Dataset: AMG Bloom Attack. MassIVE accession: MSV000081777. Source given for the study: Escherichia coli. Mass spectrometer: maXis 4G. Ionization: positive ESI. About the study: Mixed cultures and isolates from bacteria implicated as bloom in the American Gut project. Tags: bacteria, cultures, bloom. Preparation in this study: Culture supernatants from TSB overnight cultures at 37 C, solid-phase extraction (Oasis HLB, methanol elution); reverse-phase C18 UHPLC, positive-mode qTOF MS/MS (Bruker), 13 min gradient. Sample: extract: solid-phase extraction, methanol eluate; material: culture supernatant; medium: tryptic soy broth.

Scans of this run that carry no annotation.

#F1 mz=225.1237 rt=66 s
84.0434 : 59 / 84.0811 : 12 / 86.0960 : 75
100.9405 : 7 / 106.0447 : 6 / 110.0585 : 7
116.0742 : 7 / 117.0586 : 9 / 123.0356 : 6
126.0632 : 8 / 128.0720 : 6 / 129.0640 : 17
134.0844 : 12 / 135.0721 : 7 / 135.0958 : 7
136.0716 : 12 / 141.1043 : 6 / 143.0717 : 6
144.0808 : 92 / 145.0830 : 9 / 147.0918 : 10
153.1333 : 6 / 154.0479 : 6 / 161.1285 : 8
165.0588 : 6 / 166.0974 : 6 / 169.1344 : 9
179.1165 : 8 / 181.0763 : 6 / 181.1317 : 6
182.9790 : 7 / 189.1034 : 14 / 195.0650 : 8
197.1296 : 100 / 198.1374 : 13 / 225.1214 : 71

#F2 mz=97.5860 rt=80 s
80.0482 : 100 / 87.0005 : 46 / 95.0588 : 44

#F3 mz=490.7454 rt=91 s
84.0441 : 3 / 84.0801 : 5 / 110.0712 : 12
116.0701 : 15 / 120.0810 : 3 / 129.1018 : 9
176.1171 : 2 / 217.1354 : 3 / 226.1200 : 3
244.1300 : 6 / 245.1302 : 3 / 261.1230 : 2
341.1831 : 3 / 360.6877 : 100 / 361.1888 : 35
361.6897 : 8 / 488.2537 : 2

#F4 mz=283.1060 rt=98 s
84.0286 : 13 / 84.0457 : 17 / 84.9600 : 17
86.0575 : 17 / 86.0895 : 12 / 102.9730 : 18
110.0697 : 18 / 116.0661 : 20 / 126.0947 : 17
129.1025 : 19 / 148.0739 : 14 / 164.0702 : 12
167.0603 : 13 / 170.0656 : 12 / 178.0593 : 21
179.1171 : 19 / 187.1251 : 12 / 193.1417 : 12
197.1335 : 33 / 198.1350 : 21 / 206.0806 : 20
207.0860 : 16 / 209.1228 : 15 / 210.1678 : 13
214.1361 : 15 / 219.0831 : 15 / 221.1297 : 13
222.9974 : 13 / 227.1194 : 12 / 228.1936 : 15
229.0935 : 25 / 251.1553 : 13 / 266.0973 : 19
281.0986 : 17 / 281.1183 : 13 / 283.1079 : 100

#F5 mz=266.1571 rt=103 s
110.0717 : 3 / 120.0796 : 57 / 121.0837 : 9
126.0890 : 2 / 166.0859 : 100 / 167.0894 : 10
219.1490 : 10 / 221.1636 : 2 / 249.1683 : 5
266.1587 : 5

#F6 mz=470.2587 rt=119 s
123.0897 : 2 / 128.0715 : 3 / 129.1031 : 2
130.0496 : 3 / 147.0772 : 9 / 151.0871 : 5
153.1379 : 6 / 163.1238 : 3 / 171.0951 : 2
181.1336 : 23 / 182.1346 : 2 / 199.0910 : 6
209.1286 : 11 / 210.1331 : 2 / 227.0865 : 12
229.0985 : 3 / 229.1542 : 2 / 244.1304 : 100
245.1328 : 12 / 452.2488 : 4

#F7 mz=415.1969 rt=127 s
76.0401 : 3 / 84.0820 : 3 / 86.0968 : 5
91.0540 : 5 / 110.0734 : 4 / 112.0872 : 3
115.0866 : 2 / 119.0500 : 6 / 129.1024 : 4
136.0759 : 100 / 137.0781 : 8 / 157.0959 : 6
185.0919 : 5 / 209.1024 : 6 / 213.1248 : 6
214.1289 : 4 / 215.1313 : 2 / 222.0769 : 3
227.1136 : 25 / 228.1203 : 2 / 239.1015 : 12
244.1406 : 9 / 263.1281 : 2 / 273.1415 : 5
282.1527 : 4 / 287.1435 : 5 / 296.1500 : 3
354.6805 : 4 / 355.1753 : 3 / 363.6865 : 3
379.2098 : 3 / 407.2044 : 10 / 408.2115 : 2

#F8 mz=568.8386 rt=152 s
84.0809 : 3 / 86.0964 : 5 / 115.0864 : 4
129.1025 : 8 / 133.0607 : 4 / 183.1493 : 2
197.1289 : 3 / 198.1243 : 7 / 213.0876 : 8
226.1194 : 21 / 227.1226 : 2 / 228.1728 : 2
230.1143 : 100 / 231.1172 : 11 / 329.1825 : 3
339.2045 : 8 / 468.2466 : 5

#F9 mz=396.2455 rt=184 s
86.0944 : 9 / 118.0684 : 6 / 120.0834 : 5
124.0752 : 5 / 126.0888 : 12 / 130.0497 : 4
154.0868 : 20 / 156.0700 : 6 / 156.0855 : 5
157.0901 : 7 / 168.0824 : 8 / 169.0785 : 6
183.0892 : 10 / 183.1520 : 12 / 185.1103 : 28
186.1096 : 11 / 187.1014 : 4 / 195.0911 : 28
196.0950 : 8 / 197.1032 : 4 / 212.1185 : 100
213.1207 : 25 / 223.0874 : 22 / 229.1561 : 87
230.1578 : 18 / 240.1163 : 9 / 250.1407 : 7
275.1010 : 4 / 280.1834 : 19 / 282.0356 : 4
308.1716 : 4 / 325.2017 : 19 / 331.6992 : 4
353.1980 : 43 / 354.1994 : 12 / 394.1702 : 4

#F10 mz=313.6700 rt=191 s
79.0559 : 4 / 86.0519 : 4 / 86.0970 : 14
116.0720 : 31 / 120.0831 : 5 / 133.0351 : 6
144.0593 : 6 / 154.1619 : 4 / 160.0495 : 12
160.8429 : 4 / 162.0624 : 3 / 165.0961 : 5
178.0633 : 76 / 179.0642 : 13 / 183.1456 : 14
187.0443 : 4 / 188.0468 : 15 / 200.1633 : 4
205.0751 : 6 / 206.0555 : 40 / 206.1072 : 4
207.0586 : 10 / 211.1480 : 5 / 217.0737 : 4
228.0565 : 4 / 230.0786 : 3 / 231.1016 : 3
251.0686 : 4 / 255.1232 : 4 / 265.1238 : 4
273.1351 : 100 / 274.1410 : 12 / 282.1640 : 4
301.1313 : 37 / 301.2340 : 5 / 302.1335 : 5

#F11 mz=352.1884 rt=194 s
116.0703 : 5 / 123.0563 : 8 / 137.1078 : 3
179.1183 : 50 / 180.1223 : 5 / 207.1139 : 4
235.1100 : 100 / 236.1118 : 12 / 352.1866 : 48

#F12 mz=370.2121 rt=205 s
86.0965 : 15 / 132.0577 : 2 / 160.0508 : 6
178.0610 : 41 / 183.1498 : 14 / 188.0462 : 9
206.0575 : 41 / 207.0615 : 3 / 211.1454 : 7
212.1481 : 2 / 217.0742 : 3 / 229.1548 : 77
230.1567 : 9 / 273.1360 : 100 / 274.1377 : 18
275.1416 : 2 / 301.1317 : 84 / 302.1337 : 11
305.0369 : 2

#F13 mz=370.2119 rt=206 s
86.0956 : 10 / 107.0529 : 4 / 114.0590 : 4
116.0598 : 4 / 132.0533 : 3 / 157.0979 : 3
160.0509 : 8 / 170.0415 : 3 / 178.0605 : 81
179.0647 : 5 / 180.1356 : 4 / 183.1501 : 26
184.1498 : 5 / 188.0465 : 13 / 206.0561 : 50
211.1419 : 7 / 212.1520 : 5 / 213.1416 : 3
214.0572 : 3 / 226.0832 : 3 / 229.1562 : 77
230.1586 : 13 / 241.1566 : 15 / 242.1399 : 6
273.0582 : 3 / 273.1368 : 100 / 274.1394 : 22
284.2093 : 3 / 295.2027 : 4 / 301.0778 : 4
301.1312 : 88 / 301.2824 : 3 / 302.1357 : 16
304.1325 : 3 / 323.0920 : 3 / 343.1739 : 4

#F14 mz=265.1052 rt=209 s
166.0873 : 12 / 179.0213 : 8 / 196.1130 : 8
199.7960 : 5 / 201.0049 : 13 / 208.0092 : 11
213.9764 : 6 / 215.1388 : 9 / 218.0872 : 6
219.1843 : 9 / 222.1464 : 9 / 256.1705 : 9
265.1062 : 100

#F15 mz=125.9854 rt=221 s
80.0483 : 37 / 84.9617 : 100 / 85.9656 : 50
90.9481 : 37 / 108.0733 : 16 / 108.0948 : 25
120.9791 : 24

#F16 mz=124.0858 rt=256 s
79.0507 : 13 / 80.0483 : 11 / 99.9416 : 5
106.0744 : 28 / 108.0442 : 13 / 124.0893 : 100

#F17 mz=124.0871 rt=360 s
106.0707 : 12 / 124.0883 : 100

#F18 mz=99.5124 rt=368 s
79.1006 : 9 / 97.0086 : 100

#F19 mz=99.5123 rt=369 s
87.0047 : 12 / 88.0018 : 49 / 97.0086 : 100
97.0842 : 12

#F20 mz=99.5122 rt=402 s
88.0042 : 34 / 89.0014 : 15 / 97.0096 : 100

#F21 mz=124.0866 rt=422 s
80.0533 : 5 / 82.0662 : 5 / 83.0600 : 18
93.9585 : 6 / 106.0542 : 5 / 106.0737 : 4
108.0775 : 8 / 121.0421 : 3 / 124.0853 : 100

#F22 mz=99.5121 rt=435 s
78.9824 : 12 / 87.9991 : 15 / 97.0091 : 100
98.0096 : 14

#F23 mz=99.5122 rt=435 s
88.0067 : 11 / 89.0045 : 9 / 97.0091 : 100
98.0082 : 14

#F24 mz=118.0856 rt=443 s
76.9335 : 6 / 94.9436 : 11 / 103.0499 : 4
104.9346 : 6 / 112.9501 : 5 / 115.9623 : 3
118.0873 : 100

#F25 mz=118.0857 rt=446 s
76.9319 : 11 / 93.9581 : 2 / 94.9439 : 6
97.0099 : 4 / 104.9359 : 3 / 112.9556 : 3
118.0860 : 100

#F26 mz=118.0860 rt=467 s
76.9321 : 20 / 118.0859 : 100

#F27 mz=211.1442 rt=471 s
86.0958 : 49 / 98.0630 : 66 / 114.0920 : 28
136.0985 : 70 / 138.1233 : 79 / 154.0746 : 49
155.1562 : 38 / 165.1123 : 49 / 168.0832 : 60
174.1036 : 57 / 183.1545 : 100

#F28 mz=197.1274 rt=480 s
98.0541 : 7 / 124.0976 : 9 / 124.1128 : 7
128.0894 : 10 / 154.0903 : 7 / 156.0853 : 10
165.0801 : 7 / 169.1367 : 16 / 183.0897 : 7
197.1281 : 100

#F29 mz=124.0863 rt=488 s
83.0610 : 3 / 84.0565 : 3 / 106.0760 : 4
116.9754 : 3 / 124.0863 : 100

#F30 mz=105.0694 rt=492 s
79.0547 : 11 / 105.0695 : 100
